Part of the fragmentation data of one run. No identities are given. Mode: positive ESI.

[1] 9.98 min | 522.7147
<Mz>87.096 142.937 159.136 185.129 270.309 271.319 320.867 404.985 430.103 440.382 454.916 483.281 488.329 519.339 519.388 520.327 520.446 520.578</Mz>
<ab>0.084 1.000 0.082 0.090 0.126 0.079 0.121 0.087 0.085 0.098 0.085 0.088 0.079 0.088 0.081 0.107 0.095 0.270</ab>

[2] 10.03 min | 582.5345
<Mz>116.113 164.920 226.959 233.176 236.121 243.171 247.167 272.195 331.223 338.228 435.365 441.327 481.572 572.428 579.403 579.930 580.388 580.434</Mz>
<ab>0.444 0.694 1.000 0.426 0.500 0.463 0.444 0.472 0.630 0.500 0.444 0.472 0.463 0.537 0.444 0.722 0.444 0.518</ab>

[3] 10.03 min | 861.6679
<Mz>164.920 491.263 492.255 496.565 566.274 583.293 791.523 792.537 793.486 793.625 794.484 794.611 795.492 796.513 815.456 817.473 858.528 859.544</Mz>
<ab>0.091 0.185 0.116 0.082 0.083 0.086 0.097 0.091 1.000 0.086 0.560 0.110 0.220 0.094 0.122 0.083 0.082 0.106</ab>

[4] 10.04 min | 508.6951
<Mz>122.065 128.061 142.937 177.106 190.122 233.912 242.283 276.989 277.168 330.894 366.172 374.216 439.157 441.164 441.331 492.550 500.284 506.563</Mz>
<ab>0.758 0.741 0.793 0.776 0.672 0.655 0.672 0.672 0.862 0.707 0.793 0.638 0.776 0.913 0.724 0.758 0.862 1.000</ab>

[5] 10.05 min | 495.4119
<Mz>98.962 158.960 226.950 258.715 270.111 270.314 271.317 343.379 415.257 427.816 448.382 449.766 460.852 492.551 493.351 493.550 493.701 493.770</Mz>
<ab>0.100 0.094 1.000 0.124 0.116 0.114 0.102 0.124 0.094 0.094 0.094 0.094 0.104 0.100 0.161 0.122 0.114 0.102</ab>

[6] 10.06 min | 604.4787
<Mz>116.060 142.936 161.133 282.337 285.217 293.275 359.253 495.296 523.279 523.345 541.287 541.329 560.031 601.466 602.393 602.473 602.869 602.918</Mz>
<ab>0.253 0.641 0.240 0.219 0.219 0.270 0.249 0.274 1.000 0.312 0.283 0.224 0.329 0.316 0.308 0.291 0.409 0.392</ab>

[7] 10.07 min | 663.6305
<Mz>213.931 232.105 238.943 264.851 275.128 287.142 311.312 315.183 326.194 417.145 451.307 495.307 513.307 644.676 660.506 661.442 661.506 661.941</Mz>
<ab>0.324 0.446 0.590 0.482 0.324 0.352 0.345 0.324 0.395 0.345 0.403 0.539 0.367 0.345 0.367 1.000 0.654 0.525</ab>

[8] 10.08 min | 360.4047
<Mz>81.087 158.966 159.121 226.952 246.858 284.122 349.167</Mz>
<ab>0.206 0.407 0.254 1.000 0.196 0.265 0.201</ab>

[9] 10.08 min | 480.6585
<Mz>165.021 177.117 191.038 191.128 226.959 258.072 277.099 282.327 353.269 373.320 377.821 391.193 394.281 395.261 413.264 436.138 461.331 478.286</Mz>
<ab>0.461 0.450 0.461 0.439 0.539 0.641 0.528 0.472 0.439 0.562 0.585 0.551 0.753 1.000 0.843 0.450 0.528 0.539</ab>

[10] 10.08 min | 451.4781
<Mz>197.128 209.150 217.858 218.201 256.264 259.029 268.850 294.056 314.848 383.166 385.176 387.177 391.382 413.259 414.277 432.294 448.349 449.273</Mz>
<ab>1.000 0.484 0.409 0.484 0.419 0.387 0.548 0.409 0.559 0.441 0.430 0.419 0.452 0.936 0.441 0.398 0.441 0.452</ab>

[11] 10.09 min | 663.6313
<Mz>160.086 184.883 215.088 226.960 227.043 232.903 240.959 251.158 277.145 451.248 509.334 598.407 604.405 626.536 659.471 661.453 661.513 661.944</Mz>
<ab>0.535 0.525 0.485 0.495 0.515 0.673 0.575 0.713 0.575 0.466 0.505 0.485 0.575 0.564 0.753 1.000 0.832 0.822</ab>

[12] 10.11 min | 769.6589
<Mz>129.071 158.964 171.109 215.178 226.949 243.086 260.986 289.233 302.126 313.276 351.259 362.921 447.283 491.259 519.298 702.849 766.545 767.513</Mz>
<ab>0.242 0.264 0.238 0.322 1.000 0.396 0.225 0.229 0.256 0.511 0.229 0.317 0.238 0.590 0.573 0.300 0.233 0.330</ab>

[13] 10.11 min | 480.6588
<Mz>65.095 146.984 172.114 205.990 226.947 242.278 302.683 321.139 348.880 361.155 394.255 413.264 414.266 439.402 451.459 477.315</Mz>
<ab>0.449 0.461 0.948 0.769 0.513 0.449 0.513 0.616 0.487 0.526 1.000 0.500 0.423 0.680 0.474 0.474</ab>

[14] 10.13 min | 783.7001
<Mz>185.039 226.949 301.090 373.112 377.262 378.272 385.177 415.146 429.168 451.376 497.307 569.333 621.452 669.423 709.440 779.551 781.390 781.497</Mz>
<ab>0.330 0.389 0.478 0.509 0.500 0.326 0.321 0.326 0.371 0.549 1.000 0.746 0.321 0.473 0.415 0.594 0.398 0.500</ab>

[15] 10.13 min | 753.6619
<Mz>139.055 213.116 219.102 262.070 277.172 333.287 361.201 362.920 376.298 413.266 414.266 415.264 431.289 480.577 589.475 711.386 712.376 750.532</Mz>
<ab>0.290 0.295 0.295 0.295 0.301 0.324 0.443 0.528 0.284 1.000 0.909 0.438 0.307 0.307 0.403 0.648 0.312 0.329</ab>

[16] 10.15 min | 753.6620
<Mz>159.118 162.132 226.957 413.265 430.913 552.466 553.377 575.580 587.453 588.471 589.479 699.247 709.383 709.488 710.362 710.508 711.389 712.384</Mz>
<ab>0.278 0.261 0.272 0.500 0.333 0.278 0.561 0.289 0.311 0.289 0.317 0.272 0.606 1.000 0.294 0.611 0.483 0.428</ab>

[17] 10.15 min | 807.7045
<Mz>226.951 313.276 315.101 423.193 473.259 497.309 498.308 569.331 637.397 638.396 639.369 678.425 719.433 720.438 762.484 789.513 805.541 805.602</Mz>
<ab>0.170 0.218 0.312 0.222 0.196 0.689 0.233 0.530 0.268 0.366 0.238 0.285 0.797 1.000 0.172 0.198 0.484 0.200</ab>

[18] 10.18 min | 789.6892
<Mz>103.054 123.114 226.953 303.061 307.220 313.276 350.089 491.258 492.251 495.286 497.305 543.291 549.304 733.971 785.552 786.534 787.051 787.496</Mz>
<ab>0.124 0.120 0.159 0.159 0.129 0.240 0.135 0.388 0.161 0.264 0.423 0.371 0.122 0.124 0.225 0.152 0.178 1.000</ab>

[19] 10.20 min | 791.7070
<Mz>143.085 164.918 199.142 206.159 226.946 299.214 313.274 368.883 491.264 492.265 495.291 497.308 498.306 515.903 535.287 788.493 789.513 789.585</Mz>
<ab>0.293 0.404 0.277 0.271 0.319 0.314 0.814 0.808 1.000 0.436 0.521 0.851 0.787 0.293 0.580 0.675 0.963 0.601</ab>

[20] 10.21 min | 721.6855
<Mz>200.952 284.304 365.134 373.109 399.243 420.905 480.584 494.570 520.283 577.420 589.291 635.409 659.260 718.436 718.830 719.416 719.480 719.526</Mz>
<ab>0.286 0.331 0.279 0.396 0.286 0.279 0.279 0.286 0.312 0.305 0.286 0.338 0.442 0.370 0.455 0.299 1.000 0.929</ab>

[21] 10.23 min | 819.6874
<Mz>131.085 185.039 226.949 243.085 333.242 359.257 481.283 517.277 517.337 518.279 519.279 543.295 544.294 545.307 815.544 815.638 816.539 817.531</Mz>
<ab>0.056 0.055 0.097 0.061 0.067 0.065 0.049 1.000 0.048 0.383 0.111 0.320 0.126 0.067 0.067 0.049 0.085 0.069</ab>

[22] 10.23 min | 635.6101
<Mz>159.121 169.106 195.116 226.954 239.186 257.191 267.202 333.243 335.248 339.236 362.926 430.918 478.334 498.905 514.372 604.480 633.416 633.473</Mz>
<ab>0.138 0.067 0.071 0.193 0.116 0.095 0.110 0.294 0.113 0.064 0.110 0.194 0.067 0.075 0.068 0.099 0.104 1.000</ab>

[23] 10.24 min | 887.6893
<Mz>161.141 182.964 226.949 299.078 381.353 425.499 498.334 517.281 522.788 543.299 544.295 682.017 819.502 820.506 821.527 842.487 884.017 884.502</Mz>
<ab>0.111 0.130 0.157 0.150 0.111 0.119 0.117 0.155 0.128 0.272 0.170 0.139 0.818 1.000 0.195 0.175 0.113 0.130</ab>

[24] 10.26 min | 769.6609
<Mz>142.099 149.098 161.134 226.952 313.281 327.216 329.253 349.237 423.281 495.318 498.309 498.899 520.284 566.888 587.460 606.475 767.524 767.649</Mz>
<ab>0.238 0.216 0.476 1.000 0.368 0.242 0.268 0.242 0.277 0.221 0.294 0.355 0.225 0.355 0.416 0.242 0.705 0.242</ab>

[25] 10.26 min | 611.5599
<Mz>164.924 173.148 200.949 226.947 243.172 270.245 277.142 284.170 354.171 372.210 386.703 500.432 559.105 576.889 581.463 608.492 609.443 609.637</Mz>
<ab>0.675 0.595 0.621 1.000 0.770 0.621 0.621 0.730 0.621 0.635 0.716 0.730 0.608 0.689 0.635 0.973 0.730 0.608</ab>

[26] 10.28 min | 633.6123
<Mz>142.936 158.962 164.921 171.065 210.927 216.919 226.949 287.156 333.237 362.928 430.912 498.897 541.692 542.581 565.454 614.486 630.445 631.454</Mz>
<ab>0.304 0.532 0.456 0.277 0.304 0.288 1.000 0.440 0.326 0.478 0.494 0.386 0.277 0.342 0.369 0.364 0.277 0.652</ab>

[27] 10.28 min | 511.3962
<Mz>100.090 140.111 142.937 226.951 240.268 256.257 294.944 306.891 351.435 372.206 442.152 469.794 470.364 480.338 481.477 489.816 508.577 509.580</Mz>
<ab>0.056 0.067 0.598 0.090 0.059 0.060 0.070 0.058 0.058 0.059 0.062 0.056 0.060 0.072 0.074 0.058 1.000 0.538</ab>

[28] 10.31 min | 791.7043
<Mz>135.076 142.938 161.136 200.119 232.907 315.192 318.997 319.213 320.855 335.227 491.271 494.533 497.304 656.421 752.400 769.578 787.517 789.517</Mz>
<ab>0.189 0.242 0.225 0.193 0.234 0.262 0.197 0.197 0.254 0.266 0.221 0.193 0.701 0.201 0.193 0.197 0.201 1.000</ab>

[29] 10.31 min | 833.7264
<Mz>164.921 226.950 315.124 370.159 371.217 447.339 499.302 566.897 569.331 666.424 699.424 705.459 706.457 765.510 787.505 788.507 804.494 831.523</Mz>
<ab>0.440 0.424 0.464 0.432 0.456 0.432 0.576 0.568 0.504 0.896 0.472 0.480 0.520 0.448 1.000 0.744 0.424 0.536</ab>

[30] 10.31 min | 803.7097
<Mz>127.074 144.103 206.150 226.954 313.281 315.095 415.148 465.319 480.552 497.309 498.313 509.303 569.322 679.394 681.403 701.512 800.555 801.511</Mz>
<ab>0.231 0.264 0.260 0.476 0.317 0.231 0.308 0.250 0.255 0.601 0.337 0.346 1.000 0.385 0.274 0.250 0.236 0.288</ab>

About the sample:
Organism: Cyanobacteria
MS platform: maXis
Preparation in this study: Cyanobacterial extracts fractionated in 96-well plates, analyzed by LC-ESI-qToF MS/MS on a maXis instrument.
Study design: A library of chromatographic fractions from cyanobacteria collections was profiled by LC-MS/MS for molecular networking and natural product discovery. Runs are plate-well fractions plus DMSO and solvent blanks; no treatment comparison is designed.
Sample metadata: method: LC-ESI-qToF MS/MS, maXis
Title: Cyanobacteria
Accession: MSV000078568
